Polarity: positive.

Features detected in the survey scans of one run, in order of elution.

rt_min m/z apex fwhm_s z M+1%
16.64 685.449 2.2e1 4 - -
16.64 665.452 1.6e1 9 - -
16.65 566.574 4.5e1 7 - -
16.65 536.524 3.5e1 3 - -
16.65 443.336 3.3e1 3 - -
16.65 549.522 1.8e1 6 - -
16.66 167.038 6.1e1 3 - -
16.66 590.565 3.9e1 3 - -
16.66 650.659 3.0e1 11 - -
16.66 445.320 2.9e1 11 - -
16.66 491.221 1.7e1 2 - -
16.67 415.286 6.6e1 5 - -
16.67 261.147 4.3e1 3 - -
16.67 602.565 3.8e1 8 - -
16.67 621.626 2.8e1 5 - -
16.68 632.622 3.9e1 6 - -
16.68 554.574 3.2e1 3 - -
16.68 102.093 1.8e1 9 - -
16.69 783.590 4.5e1 4 - -
16.69 604.578 4.0e1 5 - -
16.69 586.533 2.7e1 12 - -
16.69 595.596 2.7e1 4 - -
16.69 498.499 2.0e1 4 - -
16.70 372.328 1.9e1 4 - -
16.70 505.444 1.9e1 8 - -
16.70 784.575 1.8e1 4 - -
16.70 129.991 1.7e1 7 - -
16.71 608.613 5.6e1 8 - -
16.71 596.612 3.6e1 5 - -
16.71 522.504 2.9e1 7 - -
16.71 536.515 2.9e1 3 - -
16.71 663.663 2.0e1 3 - -
16.72 646.633 3.4e1 4 - -
16.72 650.673 3.1e1 3 - -
16.72 512.519 2.3e1 5 - -
16.72 494.463 2.2e1 8 - -
16.73 618.604 3.9e1 5 - -
16.73 624.642 2.7e1 2 - -
16.73 487.374 2.7e1 6 - -
16.73 583.605 2.2e1 10 - -
16.73 484.390 2.0e1 5 - -
16.73 715.214 1.9e1 9 - -
16.73 535.501 1.8e1 6 - -
16.73 632.613 3.6e1 12 1 64
16.73 577.540 2.8e1 3 - -
16.73 510.499 2.7e1 4 - -
16.73 102.131 2.3e1 7 - -
16.73 380.343 1.7e1 5 - -
16.74 604.592 4.2e1 4 - -
16.74 610.630 3.6e1 5 - -
16.74 662.669 3.6e1 5 - -
16.74 581.590 2.7e1 4 - -
16.74 560.528 2.3e1 11 - -
16.74 621.601 2.3e1 5 - -
16.75 357.263 3.8e1 4 - -
16.75 560.514 2.4e1 4 - -
16.76 588.545 2.9e1 6 - -
16.76 565.557 2.6e1 4 - -
16.76 637.656 2.1e1 6 - -
16.76 692.693 2.1e1 4 - -
16.76 112.088 2.0e1 21 - -
16.76 570.599 1.9e1 5 - -
16.76 572.515 1.6e1 4 - -
16.77 582.602 4.8e1 7 - -
16.77 385.299 3.1e1 7 - -
16.77 855.224 1.9e1 5 - -
16.77 561.530 1.6e1 5 - -
16.78 620.615 4.4e1 11 - -
16.78 149.025 3.3e1 8 - -
16.78 273.169 2.0e1 4 - -
16.79 540.553 4.8e1 12 - -
16.79 688.668 2.2e1 4 - -
16.79 850.256 2.2e1 4 - -
16.79 341.267 2.0e1 7 - -
16.79 672.621 1.8e1 5 - -
16.79 590.563 3.9e1 5 - -
16.79 602.572 3.1e1 7 - -
16.79 593.594 2.9e1 7 - -
16.79 443.338 2.6e1 4 - -
16.79 850.271 2.1e1 5 - -
16.80 554.565 3.9e1 15 - -
16.80 648.651 3.7e1 8 - -
16.80 569.590 2.3e1 6 - -
16.80 525.526 1.8e1 3 - -
16.81 538.542 4.1e1 7 - -
16.81 494.472 2.0e1 5 - -
16.81 518.471 2.0e1 3 - -
16.81 678.680 2.0e1 3 - -
16.81 528.423 1.9e1 3 - -
16.81 565.206 1.8e1 3 - -
16.82 606.605 5.7e1 9 - -
16.82 592.591 5.5e1 6 - -
16.82 566.567 5.1e1 6 - -
16.82 576.552 4.7e1 16 - -
16.82 548.517 3.9e1 12 - -
16.82 519.138 3.2e1 4 - -
16.82 630.595 3.2e1 4 - -
16.82 628.586 2.6e1 4 - -
16.82 652.682 2.4e1 10 - -
16.82 611.644 2.3e1 7 - -
16.82 564.195 2.3e1 4 - -
16.83 568.586 4.5e1 6 - -
16.83 338.345 4.2e1 6 - -
16.83 508.481 2.8e1 7 - -
16.83 644.621 2.7e1 9 - -
16.83 656.615 2.6e1 14 - -
16.83 619.588 2.5e1 5 - -
16.83 544.124 2.3e1 3 - -
16.83 537.527 2.1e1 6 - -
16.83 479.425 2.1e1 4 - -
16.83 542.565 2.0e1 4 - -
16.83 498.519 1.8e1 9 - -
16.83 679.692 1.7e1 5 - -
16.84 540.168 4.3e1 3 - -
16.84 593.585 3.8e1 4 - -
16.84 646.633 3.8e1 7 1 47
16.84 570.476 3.1e1 8 - -
16.84 522.509 2.9e1 7 - -
16.84 650.658 2.8e1 3 1 65
16.84 559.105 2.4e1 5 - -
16.84 708.496 2.4e1 5 - -
16.84 438.399 2.2e1 3 - -
16.84 521.485 2.2e1 5 - -
16.84 676.673 1.9e1 4 - -
16.84 664.483 1.7e1 4 - -
16.84 482.488 1.6e1 4 - -
16.84 543.130 5.3e1 7 - -
16.84 620.611 5.3e1 15 - -
16.84 580.578 5.1e1 4 - -
16.84 552.190 4.8e1 6 - -
16.84 610.621 3.2e1 10 - -
16.84 445.318 3.1e1 2 - -
16.84 574.539 3.0e1 9 - -
16.84 519.147 2.8e1 6 - -
16.84 534.501 2.8e1 6 - -
16.84 512.520 2.6e1 6 1 54
16.84 624.640 2.5e1 6 - -
16.84 526.427 2.0e1 6 - -
16.84 709.496 1.8e1 7 - -
16.84 327.250 1.8e1 4 - -
16.84 685.450 1.6e1 7 - -
16.85 551.183 6.9e1 3 - -
16.85 557.106 5.1e1 4 - -
16.85 487.375 3.1e1 3 - -
16.85 273.176 2.8e1 5 - -
16.85 698.638 1.6e1 7 - -
16.85 331.220 1.6e1 4 - -
16.86 636.645 4.2e1 20 - -
16.86 182.195 4.2e1 13 - -
16.86 443.335 2.7e1 2 - -
16.86 549.521 2.1e1 7 - -
16.86 543.455 1.6e1 5 - -
16.87 634.630 4.6e1 13 1 51
16.87 555.570 1.6e1 6 - -
16.88 604.583 4.5e1 4 - -
16.88 357.266 4.1e1 11 - -
16.88 582.593 3.7e1 6 - -
16.88 600.542 3.0e1 4 - -
16.88 607.601 2.9e1 3 - -
16.88 526.537 2.9e1 10 - -
16.88 674.657 2.7e1 9 - -
16.88 520.484 2.3e1 13 - -
16.88 704.704 1.8e1 5 - -
16.88 407.337 1.6e1 5 - -
16.89 538.533 4.8e1 12 - -
16.89 487.364 3.4e1 4 - -
16.89 520.493 2.3e1 10 - -
16.89 721.575 2.3e1 5 - -
16.89 570.595 2.0e1 4 - -
16.89 525.523 1.7e1 6 - -
16.90 616.581 3.9e1 10 - -
16.90 660.653 3.1e1 7 - -
16.90 595.606 3.0e1 5 - -
16.90 589.551 2.3e1 11 - -
16.90 496.493 1.8e1 4 - -
16.90 571.470 1.6e1 2 - -
16.90 484.397 2.8e1 4 - -
16.90 686.673 2.5e1 5 - -
16.90 567.561 2.4e1 7 - -
16.90 619.447 2.0e1 5 - -
16.90 623.634 2.0e1 4 - -
16.91 606.596 5.2e1 6 - -
16.91 648.660 4.2e1 3 - -
16.91 662.663 3.3e1 5 - -
16.91 473.356 2.1e1 5 - -
16.91 575.529 2.0e1 4 - -
16.92 608.613 5.6e1 8 - -
16.92 568.576 4.2e1 3 - -
16.92 664.681 2.5e1 9 - -
16.92 510.503 2.3e1 6 - -
16.93 536.515 3.6e1 7 - -
16.93 393.302 3.4e1 4 - -
16.93 621.618 2.6e1 8 - -
16.93 763.530 2.5e1 7 - -
16.93 633.618 2.2e1 7 - -
16.94 576.554 3.7e1 4 - -
16.94 593.590 2.9e1 6 - -
16.94 141.967 1.6e1 7 - -
16.95 658.624 2.5e1 6 - -
16.95 510.496 2.4e1 4 - -
16.95 414.275 2.2e1 5 - -
16.95 494.465 1.7e1 5 - -
16.95 662.652 4.0e1 6 - -
16.95 102.130 3.0e1 14 - -
16.95 523.505 1.8e1 7 - -
16.95 599.523 1.7e1 7 - -
16.95 637.650 1.6e1 7 - -
16.96 581.590 2.8e1 4 - -
16.96 547.497 2.1e1 3 - -
16.96 539.527 2.0e1 4 - -
16.96 498.489 1.9e1 4 - -
16.96 617.590 1.7e1 9 - -
16.97 952.602 4.2e1 4 - -
16.97 624.647 2.5e1 4 - -
16.98 667.186 5.9e1 3 - -
16.98 725.154 5.5e1 3 - -
16.98 730.254 4.8e1 3 - -
16.98 720.237 2.8e1 2 - -
16.99 429.094 4.3e1 3 - -
17.00 226.186 4.3e1 4 - -
17.00 976.557 3.4e1 9 - -
17.00 526.437 2.2e1 9 - -
17.00 529.436 2.1e1 6 - -
17.01 284.191 4.7e1 3 - -
17.01 251.189 4.3e1 5 - -
17.01 193.165 4.1e1 3 - -
17.01 374.310 3.4e1 4 - -
17.01 515.429 1.9e1 3 - -
17.01 394.340 1.8e1 3 - -
17.01 303.313 5.8e1 4 1 26
17.01 634.621 4.1e1 4 - -
17.01 175.152 3.3e1 3 - -
17.01 1274.936 2.8e1 3 - -
17.01 570.472 2.6e1 2 - -
17.01 438.281 2.0e1 4 - -
17.01 422.304 1.6e1 6 - -
17.02 613.497 6.6e1 9 - -
17.02 928.566 3.8e1 3 - -
17.02 686.463 2.4e1 6 - -
17.02 707.507 2.0e1 6 - -
17.02 951.567 1.9e1 4 - -
17.02 910.504 1.6e1 4 - -
17.03 975.559 6.0e1 9 - -
17.03 552.546 5.9e1 4 - -
17.03 969.624 3.4e1 7 - -
17.03 579.569 3.0e1 11 - -
17.03 721.570 2.8e1 5 - -
17.03 977.556 2.7e1 4 - -
17.03 484.386 2.3e1 11 - -
17.03 915.482 2.1e1 4 - -
17.03 718.560 1.9e1 3 - -
17.03 102.093 1.8e1 8 - -
17.04 566.562 6.2e1 3 - -
17.04 341.287 2.4e1 4 - -
17.04 537.516 2.0e1 6 - -
17.04 1066.587 2.0e1 5 - -
17.04 750.535 1.9e1 4 - -
17.04 335.289 1.6e1 6 - -
17.04 584.611 1.6e1 6 - -
17.05 893.502 7.3e1 7 - -
17.05 608.619 6.6e1 10 1 39
17.05 853.460 6.1e1 2 1 52
17.05 182.195 5.2e1 13 - -
17.05 550.537 4.9e1 24 - -
17.05 646.633 4.9e1 2 - -
17.05 554.571 4.9e1 6 - -
17.05 650.659 4.1e1 5 - -
17.05 610.639 3.7e1 5 - -
17.05 1027.582 3.0e1 9 - -
17.05 494.474 2.5e1 6 - -
17.05 915.465 2.4e1 3 - -
17.05 385.298 2.3e1 3 - -
17.05 929.577 2.3e1 4 - -
17.05 575.538 2.2e1 9 - -
17.05 502.429 1.8e1 5 - -
17.06 975.548 5.4e1 4 - -
17.06 634.634 4.6e1 4 - -
17.06 672.653 3.2e1 5 - -
17.06 630.591 3.1e1 4 - -
17.06 429.328 3.0e1 5 - -
17.06 534.504 2.8e1 5 - -
17.06 605.595 2.7e1 5 - -
17.06 498.508 2.0e1 5 - -
17.06 341.934 1.9e1 3 - -
17.06 934.524 6.5e1 6 - -
17.06 588.560 4.6e1 17 - -
17.06 596.614 4.5e1 12 - -
17.06 487.373 3.6e1 12 - -
17.06 570.478 3.5e1 5 - -
17.06 1027.582 3.0e1 9 - -
17.06 692.702 2.1e1 6 - -
17.07 893.491 6.5e1 7 1 53
17.07 582.601 5.7e1 24 1 37
17.07 510.507 3.7e1 15 1 47
17.07 888.522 3.1e1 3 - -
17.07 628.580 3.1e1 11 - -
17.07 674.670 3.0e1 5 - -
17.07 675.674 2.7e1 4 - -
17.07 715.210 1.7e1 7 - -
17.07 454.370 1.6e1 4 - -
17.08 564.557 6.4e1 17 - -
17.08 550.544 5.7e1 5 - -
17.08 574.537 4.3e1 14 - -
17.08 638.656 3.9e1 4 - -
17.08 624.641 3.6e1 9 - -
17.08 567.566 3.3e1 6 - -
17.08 595.609 3.0e1 5 - -
17.08 217.107 3.0e1 4 - -
17.08 688.674 3.0e1 4 - -
17.08 546.500 3.0e1 12 - -
17.08 644.620 2.9e1 4 - -
17.08 273.171 2.6e1 7 - -
17.08 703.559 2.1e1 3 - -
17.08 507.471 2.0e1 6 - -
17.09 562.533 5.0e1 12 - -
17.09 579.560 3.4e1 5 - -
17.09 577.555 3.0e1 13 - -
17.09 663.663 2.7e1 4 - -
17.09 601.544 2.0e1 8 - -
17.10 580.583 7.2e1 23 - -
17.10 604.582 6.1e1 9 - -
17.10 443.341 3.8e1 4 - -
17.10 531.407 3.4e1 4 - -
17.10 635.635 3.2e1 9 - -
17.10 652.680 3.2e1 8 - -
17.10 637.649 3.1e1 4 - -
17.10 508.493 2.6e1 5 - -
17.10 645.612 1.8e1 3 - -
17.10 557.475 1.7e1 3 - -
17.10 561.523 1.7e1 7 - -
17.11 552.556 5.7e1 27 - -
17.11 616.588 3.9e1 7 - -
17.11 441.304 3.5e1 4 - -
17.11 651.676 2.8e1 8 - -
17.11 656.631 2.4e1 2 - -
17.11 366.318 2.0e1 5 - -
17.11 661.494 2.0e1 6 - -
17.11 129.991 1.9e1 18 - -
17.12 648.642 5.5e1 10 - -
17.12 357.270 4.9e1 11 - -
17.12 630.601 4.1e1 5 1 65
17.12 537.511 2.6e1 5 - -
17.12 705.517 2.1e1 4 - -
17.12 513.422 2.0e1 8 - -
17.12 566.565 6.8e1 5 - -
17.12 610.628 4.7e1 7 - -
17.12 678.691 2.7e1 6 - -
17.12 508.480 2.6e1 3 - -
17.12 637.662 2.3e1 4 - -
17.12 415.299 2.3e1 6 - -
17.13 622.631 5.6e1 20 - -
17.13 721.535 4.4e1 6 - -
17.13 658.630 3.5e1 12 - -
17.13 520.488 2.8e1 13 - -
17.13 731.510 2.8e1 4 - -
17.13 528.431 2.7e1 4 - -
17.13 621.625 2.7e1 4 - -
17.13 518.476 2.1e1 4 - -
17.13 527.435 1.9e1 8 - -
17.13 774.539 1.9e1 3 - -
17.14 736.549 4.6e1 8 - -
17.14 524.519 4.5e1 10 - -
17.14 602.566 4.0e1 6 - -
17.14 673.648 1.8e1 6 - -
17.14 547.378 1.7e1 7 - -
17.14 158.970 1.6e1 7 - -
17.15 401.292 4.7e1 8 - -
17.15 664.671 4.6e1 5 - -
17.15 742.507 4.3e1 5 1 65
17.15 722.531 3.5e1 6 - -
17.15 371.288 2.5e1 4 - -
17.15 611.629 2.4e1 4 - -
17.15 657.610 1.8e1 7 - -
17.15 1357.971 1.7e1 5 - -
17.16 524.526 4.1e1 4 - -
17.16 508.496 2.7e1 5 - -
17.16 489.348 2.4e1 4 - -
17.16 649.657 2.3e1 3 - -
17.16 341.944 2.3e1 4 - -
17.16 678.703 2.2e1 4 - -
17.17 576.553 5.4e1 15 - -
17.17 619.608 3.9e1 16 - -
17.17 560.515 3.8e1 9 - -
17.17 1347.889 3.6e1 4 1 80
17.17 737.547 3.0e1 8 - -
17.17 371.277 2.7e1 6 - -
17.17 504.448 1.7e1 4 - -
17.17 644.616 3.9e1 13 - -
17.17 419.322 3.9e1 13 - -
17.17 429.329 2.6e1 3 - -
17.17 549.519 2.5e1 6 - -
17.17 583.603 2.4e1 7 - -
17.17 845.651 2.3e1 5 - -
17.17 408.364 2.1e1 6 - -
17.17 341.271 2.0e1 6 - -
17.17 555.578 1.7e1 3 - -
17.18 534.508 3.2e1 3 - -
17.18 677.682 2.0e1 3 - -
17.18 393.307 2.0e1 8 - -
17.18 647.475 1.8e1 5 - -
